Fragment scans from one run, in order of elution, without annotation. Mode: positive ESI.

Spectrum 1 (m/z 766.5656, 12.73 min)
146.985:615 | 153.069:406 |
163.149:475 | 164.010:1570 |
184.074:10000 | 185.075:549 |
279.261:445 | 308.306:452 |
400.218:394 | 563.522:445 |
564.531:398 | 605.550:394 |
627.558:572 | 705.467:479 |
707.509:719 | 708.501:1110 |
709.505:765 | 710.498:483 |
711.474:510 | 721.485:379 |
723.496:514 | 766.561:1249

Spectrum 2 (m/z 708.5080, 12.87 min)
151.121:674 | 184.070:10000 |
185.076:1587 | 237.117:779 |
439.203:1559 | 440.197:604 |
478.340:618 | 495.257:3496 |
519.330:737 | 550.478:590 |
551.323:8418 | 552.339:1630 |
607.390:8379 | 608.397:2627 |
609.390:745 | 611.514:660 |
663.457:3552 | 664.458:3975 |
705.538:695 | 706.482:499 |
706.587:611 | 708.505:1215

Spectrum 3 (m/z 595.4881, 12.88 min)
100.099:675 | 121.104:569 |
123.045:669 | 139.115:625 |
161.131:519 | 164.110:525 |
175.146:506 | 181.084:544 |
193.197:481 | 197.075:569 |
223.103:781 | 231.058:531 |
235.141:438 | 261.102:963 |
297.130:512 | 310.311:1282 |
311.141:556 | 327.330:525 |
409.200:556 | 532.395:450 |
553.418:463 | 595.490:10000

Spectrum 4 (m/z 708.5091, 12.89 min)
184.075:2930 | 185.077:791 |
439.202:620 | 495.264:5835 |
496.267:1647 | 497.268:323 |
551.326:10000 | 552.328:3296 |
553.333:664 | 607.391:8823 |
608.391:4199 | 609.397:945 |
663.450:6729 | 664.454:3000 |
665.453:916

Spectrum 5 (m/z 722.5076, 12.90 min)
98.107:928 | 164.010:2585 |
184.074:9380 | 251.146:807 |
279.266:3086 | 337.272:2415 |
439.233:1028 | 551.327:1578 |
553.326:807 | 559.504:1322 |
582.505:1000 | 583.502:807 |
585.529:1586 | 607.399:964 |
608.391:936 | 663.458:1593 |
679.466:4856 | 680.474:1714 |
681.484:2029 | 685.430:10000 |
686.436:1200 | 722.511:5005

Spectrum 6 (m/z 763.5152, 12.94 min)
101.073:5664 | 184.074:10000 |
185.077:1207 | 760.589:708 |
761.583:895

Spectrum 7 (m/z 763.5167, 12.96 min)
100.116:396 | 101.073:6689 |
102.077:697 | 184.074:10000 |
185.076:1091 | 760.589:578

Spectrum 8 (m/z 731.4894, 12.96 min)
184.074:10000 | 337.277:536 |
338.284:322 | 339.288:818 |
392.294:331 | 607.388:305 |
686.438:1644 | 687.445:1404 |
688.450:650

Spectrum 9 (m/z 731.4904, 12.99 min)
184.074:10000 | 337.274:696 |
338.281:450 | 339.289:862 |
589.551:552 | 663.449:329 |
686.440:1735 | 687.443:2352 |
688.443:401

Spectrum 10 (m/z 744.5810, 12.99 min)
120.968:335 | 146.001:335 |
164.011:493 | 184.074:10000 |
185.075:903 | 308.287:366 |
385.367:387 | 603.533:2382 |
604.529:928 | 605.540:970 |
606.544:459 | 607.488:326 |
663.456:459 | 685.443:1188 |
686.432:665 | 705.475:384 |
742.592:396 | 744.580:381

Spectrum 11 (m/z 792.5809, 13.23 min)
146.981:521 | 184.074:10000 |
185.077:903 | 186.079:306 |
605.549:4622 | 606.555:1868 |
607.558:469 | 735.529:621 |
788.620:390

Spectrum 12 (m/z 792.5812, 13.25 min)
184.074:10000 | 185.076:698 |
603.527:396 | 604.536:669 |
605.548:4856 | 606.552:2886 |
607.559:556 | 733.520:453 |
735.530:596 | 788.610:389 |
789.624:334 | 792.590:469

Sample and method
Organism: Homo sapiens
MS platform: maXis
Study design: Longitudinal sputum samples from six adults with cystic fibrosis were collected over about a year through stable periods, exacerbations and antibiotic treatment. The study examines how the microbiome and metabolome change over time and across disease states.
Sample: clinical group: cystic fibrosis; extract: ethyl acetate and methanol; method: Bruker maXis Impact II, C18 reversed-phase LC-MS/MS; material: sputum
Dataset: Longitudinal CF Sputum Samples
Keywords: Cystic Fibrosis
